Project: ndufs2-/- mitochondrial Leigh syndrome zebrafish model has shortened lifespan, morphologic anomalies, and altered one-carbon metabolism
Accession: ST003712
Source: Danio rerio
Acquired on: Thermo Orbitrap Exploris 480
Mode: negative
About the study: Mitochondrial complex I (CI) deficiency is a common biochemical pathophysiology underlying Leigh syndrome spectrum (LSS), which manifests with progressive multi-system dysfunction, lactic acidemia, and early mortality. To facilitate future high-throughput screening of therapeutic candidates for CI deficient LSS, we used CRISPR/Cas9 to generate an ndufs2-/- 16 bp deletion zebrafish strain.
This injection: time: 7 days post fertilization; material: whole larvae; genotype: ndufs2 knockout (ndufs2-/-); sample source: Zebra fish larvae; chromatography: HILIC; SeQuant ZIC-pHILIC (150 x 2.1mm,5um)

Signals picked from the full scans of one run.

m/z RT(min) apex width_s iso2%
684.544 0.87 4.8e5 6 -
611.502 0.87 4.5e5 6 -
456.371 0.87 4.3e5 4 -
321.211 0.87 4.2e5 10 -
384.313 0.87 3.9e5 10 -
437.305 0.87 3.8e5 9 -
734.536 0.87 3.5e5 9 -
459.328 0.87 3.4e5 9 -
638.538 0.89 2.0e6 11 -
590.493 0.89 1.9e6 9 34
603.478 0.89 1.8e6 17 42
403.307 0.89 1.8e6 9 -
572.483 0.89 1.7e6 9 42
631.509 0.89 1.7e6 16 27
722.515 0.89 1.2e6 10 -
850.562 0.89 1.1e6 10 -
460.764 0.89 1.1e6 13 -
799.563 0.89 1.0e6 13 46
822.531 0.89 1.0e6 14 -
840.533 0.89 9.9e5 13 -
821.547 0.89 9.9e5 13 55
820.573 0.89 8.9e5 10 -
653.303 0.89 8.9e5 10 -
239.060 0.89 7.7e5 18 -
875.594 0.89 7.3e5 13 -
829.610 0.89 7.1e5 11 -
375.276 0.89 7.0e5 10 -
760.531 0.89 7.0e5 6 -
744.557 0.89 6.5e5 16 -
497.295 0.89 6.4e5 17 -
866.558 0.89 6.2e5 10 -
204.060 0.89 5.8e5 76 -
605.407 0.89 5.5e5 13 -
457.227 0.89 5.2e5 9 -
742.541 0.89 4.9e5 37 -
610.499 0.89 4.0e5 13 -
846.625 0.89 3.1e5 10 -
674.515 0.89 3.0e5 7 -
404.303 0.89 2.9e5 6 -
298.153 0.89 2.6e5 11 -
